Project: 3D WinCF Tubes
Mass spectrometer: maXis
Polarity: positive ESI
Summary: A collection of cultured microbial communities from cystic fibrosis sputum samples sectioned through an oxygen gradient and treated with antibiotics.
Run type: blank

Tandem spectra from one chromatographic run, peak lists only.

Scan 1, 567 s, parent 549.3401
abundant	185.078, 225.073, 549.340, 139.072, 167.068, 207.062, 489.317
less abundant	437.212, 377.192, 491.334, 189.054, 179.068, 226.077, 439.231, 546.381, 378.198, 379.208, 183.064, 438.215, 161.056, 281.141, 121.058, 490.320, 547.373, 305.180, 267.080, 434.244, 492.333, 227.082, 325.096, 168.071, 186.081, 433.252, 133.061, 276.993, 165.087

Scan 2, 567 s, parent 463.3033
abundant	463.303, 351.178
less abundant	352.188, 154.062, 184.073, 161.126, 461.252, 383.153, 425.275, 379.183, 233.114, 371.155, 233.160, 189.159, 287.111, 163.101, 199.020, 300.236, 419.221, 181.046, 104.001, 351.210
low abundance	335.264, 186.088, 264.269, 239.043, 295.150, 322.221, 346.176, 321.807, 461.406, 143.104, 180.025, 459.128

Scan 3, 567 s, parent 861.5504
abundant	415.175, 527.299, 471.235, 528.302, 184.072, 581.240, 563.229
less abundant	472.243, 416.178, 675.343, 637.305, 638.300, 731.413, 733.418, 858.585, 564.222, 619.287, 219.179, 582.234, 283.994, 732.423, 695.353, 111.117, 693.368, 140.088, 676.349, 267.911, 195.141, 224.122, 640.442, 689.627, 223.857, 675.624, 621.305, 471.477, 325.190

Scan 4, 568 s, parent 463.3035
abundant	463.303, 351.176
less abundant	352.176
low abundance	157.045, 304.155, 164.105, 180.106, 407.255, 375.126, 461.402, 163.904, 141.052, 168.169, 183.051, 355.249, 151.008, 460.322, 109.065, 162.016, 163.144, 256.020, 248.102, 239.144, 168.030, 373.388, 184.070, 271.129, 137.055, 305.147, 401.286, 237.144, 352.131, 273.958, 409.185, 239.040, 295.167

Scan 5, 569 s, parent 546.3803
abundant	546.377, 434.246, 183.061, 544.355, 207.063
less abundant	165.052, 225.074, 209.079, 163.077, 185.080, 227.086, 433.253, 281.137, 377.192, 435.252, 197.080, 169.083, 264.131, 167.070, 182.084, 376.187, 378.200, 243.086, 437.219, 297.158, 105.064, 93.061, 449.367, 226.087, 490.327, 137.052, 544.016, 119.047, 180.108, 115.075, 179.070

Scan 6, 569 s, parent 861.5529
abundant	184.071, 527.302, 471.240, 415.177, 472.240
less abundant	563.224, 675.620, 581.233, 465.308, 675.342, 603.526, 732.428, 564.227, 283.025, 153.109, 183.203, 659.594, 122.854, 676.370, 278.235, 411.454, 125.998, 366.125, 583.353, 620.300, 676.472, 86.091, 168.048, 352.694, 184.888, 335.268, 267.999, 423.952, 462.277, 675.375, 859.713

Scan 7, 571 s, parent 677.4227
abundant	677.421, 663.449
less abundant	617.410, 495.273, 607.393, 551.327, 566.339, 552.327, 675.303, 487.258, 607.474, 183.057, 185.096, 508.270, 87.036, 117.081, 495.343, 365.311, 465.325, 641.398, 549.407, 587.422, 613.412, 385.733, 576.489, 297.099, 674.463, 463.347, 525.802, 287.185, 337.269, 292.237, 547.486, 618.404, 95.082, 153.096

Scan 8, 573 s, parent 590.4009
abundant	590.403
less abundant	479.283, 479.255, 478.273, 207.107, 80.887, 107.085, 147.115, 277.174, 310.084, 119.064, 275.116, 528.358, 177.132, 480.306, 466.213, 162.905, 205.044, 220.001, 208.062, 182.054, 163.070, 153.049, 267.120, 297.981, 294.061, 416.949, 478.320
low abundance	184.891, 315.381, 440.390, 477.235, 239.104, 416.202, 506.680, 204.066

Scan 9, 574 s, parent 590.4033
abundant	590.401
less abundant	480.268, 181.051, 534.346, 254.072, 310.314, 334.220, 124.911, 587.542, 478.274, 163.093, 145.048, 210.084, 279.197, 422.213, 535.344, 380.313, 169.025, 335.220, 158.047, 177.130, 160.912, 177.085, 182.047, 253.066, 294.982, 304.151, 200.855, 235.064, 479.265, 255.072, 461.217, 588.467, 196.156, 525.118, 537.448

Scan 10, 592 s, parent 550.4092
abundant	248.126, 202.121, 220.131, 266.138
less abundant	230.116, 175.109, 249.132, 221.116, 225.120, 278.143, 193.120, 203.120, 174.129
low abundance	95.078, 355.262, 97.028, 124.109, 135.112, 82.061, 119.044, 264.153, 176.114, 108.870, 190.935, 188.104, 183.057, 190.114, 161.129, 105.067, 267.141, 145.080, 147.111, 281.214, 324.138, 121.099, 147.040

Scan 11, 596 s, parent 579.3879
abundant	579.384, 467.257
less abundant	577.372, 465.257, 524.317, 84.076, 243.117, 269.243, 224.128, 85.899, 256.067, 353.101, 308.198, 447.270, 152.003, 450.281, 195.005, 421.344, 277.218, 297.151, 366.707, 243.076, 310.269, 388.232, 251.116, 320.201, 568.536, 411.201, 118.082, 401.233, 468.275, 242.107, 281.140, 431.326, 114.089, 282.275

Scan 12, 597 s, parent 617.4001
abundant	617.401
less abundant	393.142, 505.275, 506.285, 281.090, 162.056, 394.251, 391.270, 615.579, 341.212, 178.086, 559.340, 220.178, 293.172, 305.213, 562.367, 235.161, 269.243, 280.084, 506.335, 561.369, 602.408
low abundance	177.090, 222.111, 340.166, 154.101, 177.069, 615.463, 109.098, 474.906, 101.064, 226.982, 279.084, 614.628, 292.101, 357.075

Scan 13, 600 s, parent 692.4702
abundant	692.470, 632.454
less abundant	211.058, 520.323, 633.454, 307.206, 689.530, 689.498, 368.280, 468.223, 162.994, 230.240, 580.350, 226.952, 257.163, 184.074, 117.090, 282.283, 336.211, 140.062, 225.009, 108.000, 168.040, 689.678, 228.079, 284.165, 653.826, 149.001, 590.379, 564.476, 109.096, 498.343, 216.916, 620.402
low abundance	252.261, 654.024

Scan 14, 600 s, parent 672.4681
abundant	279.083
less abundant	499.341, 124.079, 498.346, 239.088, 284.143, 297.095, 672.460, 261.075, 317.135, 340.211, 109.135, 456.289, 423.305, 280.083, 610.477, 244.131, 243.061, 229.069, 222.950, 309.094, 182.082, 207.097, 307.155, 235.091, 617.404, 655.489, 228.086, 240.089, 251.098, 392.217, 325.273, 353.155, 383.230, 465.277, 160.028

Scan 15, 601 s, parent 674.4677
abundant	279.084, 297.098, 674.465, 233.080, 617.398
less abundant	353.165, 289.144, 211.094, 449.207, 239.092, 393.219, 672.450, 672.624, 195.108, 561.339, 506.269, 280.096, 360.023, 205.088, 207.110, 115.912, 149.125, 102.982, 217.086, 190.090, 235.091, 257.111, 664.396, 167.065, 176.068, 199.068, 402.190, 529.081, 237.075, 258.092, 562.355

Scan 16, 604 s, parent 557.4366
abundant	557.436
low abundance	137.127, 231.115, 89.051, 111.111, 104.999, 230.083, 394.863, 125.129, 529.089, 251.037, 236.122, 417.127, 554.349, 340.936, 541.303, 52.063, 554.555, 346.794, 555.393, 391.281, 448.271, 496.352, 125.066, 401.213, 518.719, 254.289, 397.324, 309.149, 457.034, 337.090, 513.332, 349.226, 492.365, 555.580, 310.318

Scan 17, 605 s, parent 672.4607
abundant	239.089, 279.085, 237.071, 297.099
less abundant	177.087, 219.065, 261.081, 610.464, 233.079, 257.099, 193.084, 280.254, 100.862, 255.080, 410.235, 284.141, 286.195, 609.552, 217.086, 353.157, 425.291, 336.145, 397.292, 295.153, 311.113, 313.166, 611.476, 99.111, 239.122, 317.173, 468.369, 183.062, 191.075, 253.108, 559.457, 260.264

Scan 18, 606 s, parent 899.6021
abundant	899.604
less abundant	219.172
low abundance	681.444, 261.185, 682.438, 220.180, 137.101, 144.078, 242.280, 846.043, 327.279, 453.222, 897.755, 340.151, 422.193, 498.134, 206.130, 200.118, 376.204, 533.373, 249.189, 421.164, 246.142, 419.355, 681.650, 153.069, 287.158, 509.327, 406.189, 693.299, 719.167, 409.147, 453.294, 583.453, 599.309, 808.967

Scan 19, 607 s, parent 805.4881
abundant	415.175, 527.299, 471.238, 184.071
less abundant	416.180, 472.242, 528.305, 563.227, 732.409, 417.176, 149.056, 581.248, 620.303, 583.362, 675.342, 676.364, 267.124
low abundance	731.415, 637.297, 583.246, 582.237, 564.230, 364.202, 619.285, 353.235, 528.422, 163.111, 401.094, 323.191, 365.193, 125.091, 803.527, 311.110, 675.421, 116.066, 185.077

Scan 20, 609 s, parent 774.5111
abundant	774.512
less abundant	772.500, 184.069, 295.115, 714.490, 334.162
low abundance	712.476, 335.168, 662.375, 337.125, 351.182, 277.108, 715.489, 772.618, 445.255, 339.144, 408.239, 411.203, 288.156, 717.458, 378.181, 628.418, 184.097, 718.454, 249.110, 340.118, 93.038, 663.390, 164.004, 186.071, 517.286, 135.949, 626.488, 73.976, 390.231, 443.241

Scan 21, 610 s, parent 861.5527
abundant	471.236, 415.176, 861.551, 527.300, 581.234, 416.183, 528.301, 675.355, 619.290, 184.071, 472.241
less abundant	563.232, 360.178, 637.294, 378.181, 676.358, 731.423, 800.530, 321.132, 501.383, 859.540, 858.542, 530.314, 102.066, 638.307, 287.320, 437.217, 693.364, 466.248, 529.313, 564.359, 691.453, 798.524, 158.891, 389.236, 685.461

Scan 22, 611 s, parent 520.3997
abundant	250.140, 520.401
less abundant	191.102, 190.120, 251.144, 408.274, 163.115, 209.114, 278.135
low abundance	232.134, 296.149, 210.113, 163.069, 62.994, 180.097, 149.090, 96.032, 177.090, 187.138, 199.118, 173.091, 251.236, 297.156, 481.282, 222.076, 131.078, 441.300, 135.113, 197.001, 208.055, 192.104, 254.140, 204.145, 208.130, 390.260, 101.066

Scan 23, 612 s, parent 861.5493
abundant	415.172, 527.302, 861.552, 471.238, 581.234
less abundant	563.230, 731.414, 858.537, 638.299, 859.558, 321.125, 416.178, 303.117, 472.248, 619.292, 582.244, 675.356, 692.451, 858.605, 342.177, 395.204, 528.300, 153.094, 283.995, 691.435, 583.369, 184.072, 200.118, 637.310, 166.097, 796.586, 269.122, 506.361, 527.368, 322.132, 367.004

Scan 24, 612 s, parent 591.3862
abundant	591.386
less abundant	211.057, 479.261, 589.420, 214.076, 213.074, 419.240, 391.235, 177.045, 481.276, 335.214, 531.374, 165.055, 533.382
low abundance	532.370, 588.554, 269.130, 367.205, 589.500, 589.561, 476.328, 196.858, 303.157, 167.064, 287.145, 177.083, 193.046, 281.000, 349.249, 104.001, 363.171, 280.697, 207.133, 80.941, 194.046, 270.144

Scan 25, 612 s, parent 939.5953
abundant	939.591
less abundant	750.429, 527.301, 415.168, 416.166, 733.446, 639.310, 471.238, 676.349, 751.439, 937.577, 638.306, 472.235, 528.303, 543.094, 305.975, 176.057, 353.187, 459.895, 582.241, 750.447
low abundance	641.421, 365.151, 459.255, 769.543, 581.231, 580.413, 202.089, 240.055, 276.877, 337.283, 694.364, 224.101, 443.176, 567.370, 678.343

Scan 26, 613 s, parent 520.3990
abundant	250.142
less abundant	520.395, 408.278, 296.158, 297.150, 149.090, 251.145, 163.104, 409.277, 209.113, 279.137, 204.097, 250.093, 124.081, 219.104, 235.173, 104.006
low abundance	190.117, 193.133, 320.265, 407.233, 131.081, 122.096, 186.929, 279.164, 119.077, 191.105, 136.116, 148.107, 337.210, 178.123, 264.243, 270.121, 362.262, 173.095, 198.841

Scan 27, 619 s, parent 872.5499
abundant	872.549
less abundant	810.597, 390.192, 813.553
low abundance	812.522, 392.191, 372.178, 690.653, 791.570, 559.388, 351.069, 391.196, 700.406, 372.068, 179.141, 209.135, 790.369, 309.164, 447.249, 605.426, 742.583, 205.153, 216.916, 577.387, 868.545, 121.056, 123.111, 322.200, 607.406, 729.859, 490.678, 705.539, 761.440, 640.427, 184.068, 400.235

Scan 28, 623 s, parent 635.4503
abundant	635.446, 633.430, 521.307
less abundant	419.238, 124.084, 260.823, 510.567, 523.325, 162.045, 524.330, 420.232, 310.291, 344.223, 231.191, 87.038, 241.060, 244.076, 576.341, 145.094, 363.163, 354.376, 522.312
low abundance	495.392, 364.172, 521.377, 559.333, 123.089, 166.097, 189.113, 409.182, 193.070, 344.765, 505.300, 575.330, 262.956, 266.283

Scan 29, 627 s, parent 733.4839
abundant	184.068, 733.479, 561.330
less abundant	185.072, 673.463, 279.089, 261.072, 622.373, 621.360, 730.514, 674.471, 591.523, 298.093, 519.359, 111.071, 592.535, 521.356, 238.093, 261.121, 448.906, 150.139, 280.084, 281.046, 124.993, 310.087, 326.085, 730.583, 675.416, 338.269, 340.296, 662.454
low abundance	208.100, 339.275, 589.528, 410.238, 263.071

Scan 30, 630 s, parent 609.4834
abundant	276.122, 204.136
less abundant	174.125, 205.136, 202.119, 277.125, 121.058, 295.139, 248.127, 266.139, 150.088, 294.140
low abundance	350.190, 107.926, 310.324, 137.085, 281.297, 176.065, 174.092, 607.410, 175.126, 267.744, 140.967, 221.110, 282.291, 606.419, 230.111, 249.132, 87.040, 493.261, 78.915, 147.117, 220.133, 299.059, 185.183, 96.916

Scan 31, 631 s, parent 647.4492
abundant	647.450
less abundant	535.324, 536.328
low abundance	423.195, 424.200, 517.337, 253.074, 346.272, 534.334, 405.199, 254.072, 292.294, 264.264, 255.071, 216.917, 518.324, 282.285, 101.066, 181.047, 645.617, 262.214, 163.073, 292.233, 181.005, 207.061, 548.533, 210.078, 211.201, 262.245, 182.052, 297.288, 422.238, 588.550, 162.049, 418.269, 518.226

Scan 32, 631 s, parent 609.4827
abundant	276.122, 204.136
less abundant	202.118, 174.124, 277.124, 177.126, 294.129, 266.136, 203.125, 121.059, 135.079, 350.193, 250.142, 205.140, 502.307, 147.112
low abundance	248.127, 203.102, 220.132, 282.279, 168.095, 176.143, 351.203, 122.060, 276.161, 233.024, 146.094, 206.143, 607.392, 219.167, 291.038, 160.106, 150.092, 80.008, 187.107, 281.053

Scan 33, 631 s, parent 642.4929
abundant	253.069, 181.046
less abundant	235.059, 163.073, 209.077, 181.078, 271.081, 254.072
low abundance	208.066, 207.062, 255.082, 225.071, 182.046, 164.070, 136.081, 639.665, 205.144, 535.315, 103.010, 273.076, 279.197, 105.070, 132.983, 405.149, 127.084, 510.468, 236.063, 363.171, 141.153, 182.082, 191.067, 312.293, 438.814, 640.678, 283.110, 376.968

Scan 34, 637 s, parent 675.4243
abundant	675.423
less abundant	120.084
low abundance	335.242, 469.334, 363.964, 226.951, 541.333, 158.013, 83.053, 509.355, 233.032, 361.340, 327.031, 142.095, 295.714, 416.998, 601.355, 119.082, 216.925, 480.010, 237.147, 339.137, 459.320, 672.465, 80.938, 292.299, 353.157, 391.260, 562.344, 352.799, 204.137, 656.468, 614.372, 180.145, 216.059, 236.059

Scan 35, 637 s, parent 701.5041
abundant	701.505
less abundant	320.147, 119.081, 699.641, 129.052, 184.069, 172.053, 113.125, 124.998, 589.423, 175.141, 162.040, 168.117, 133.100, 216.916, 314.269, 559.510, 97.097, 205.130, 605.559, 158.954, 253.073, 157.119, 163.009, 431.245, 254.887, 306.103, 277.105, 338.163, 303.133, 445.276, 563.494, 385.292, 441.212, 545.279, 598.604

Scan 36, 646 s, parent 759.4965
abundant	759.502, 184.072
less abundant	323.117, 185.073, 257.163, 756.537, 559.501, 699.559, 757.544, 86.088, 248.973, 603.400, 648.598, 382.866, 397.036, 621.409, 756.673, 639.487, 179.104, 268.292, 277.102, 574.478, 755.652, 571.156, 185.890, 305.109, 757.609, 497.000, 286.045, 555.409, 234.072, 313.123, 339.302, 720.700, 409.961, 418.225

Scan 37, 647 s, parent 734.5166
abundant	184.070, 734.522
less abundant	185.072, 216.922, 494.343, 549.324, 196.109, 519.231, 135.109, 362.160, 270.971, 305.095, 391.257, 109.019, 344.285, 732.696, 89.055, 625.408, 568.953, 673.461, 163.088, 183.208, 403.953, 339.287, 260.203, 590.553, 644.749, 302.901, 235.015, 133.090, 176.097, 373.817, 433.306, 197.076, 309.293, 210.921

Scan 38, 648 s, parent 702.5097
abundant	702.514
less abundant	563.502, 605.551, 226.952, 184.069, 294.198, 206.145, 138.088, 184.883, 295.088, 233.130, 386.734, 213.121, 270.099, 364.267, 113.130, 163.091, 258.063, 117.088, 251.076, 441.062, 590.368, 137.109, 366.049, 370.876, 522.822, 315.202, 368.258, 645.397, 179.096, 269.103, 365.847, 313.200, 439.027, 670.570, 223.092

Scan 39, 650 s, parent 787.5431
abundant	184.070
less abundant	787.539, 727.528, 124.080, 77.025, 134.067, 784.567, 359.221, 264.907, 133.095, 124.100, 226.946, 769.662, 362.241, 166.057, 332.146, 706.596, 745.517, 391.208, 524.387, 168.967, 587.684, 676.436, 768.659, 783.683, 172.074, 323.154, 395.078, 438.274, 675.563, 211.037, 491.481, 673.462, 728.518, 179.116, 321.245

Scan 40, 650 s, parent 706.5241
abundant	706.526, 594.398
less abundant	702.497, 482.277, 306.128, 602.820, 310.855, 703.521, 283.954, 184.071, 408.389, 184.886, 182.077, 323.293, 624.104, 370.176, 591.574, 227.207, 565.565, 593.524, 436.258, 704.569, 152.004, 323.014, 595.407, 135.003, 334.127, 324.148, 331.219, 283.275, 585.007, 354.339, 129.085, 291.168, 489.302, 582.587
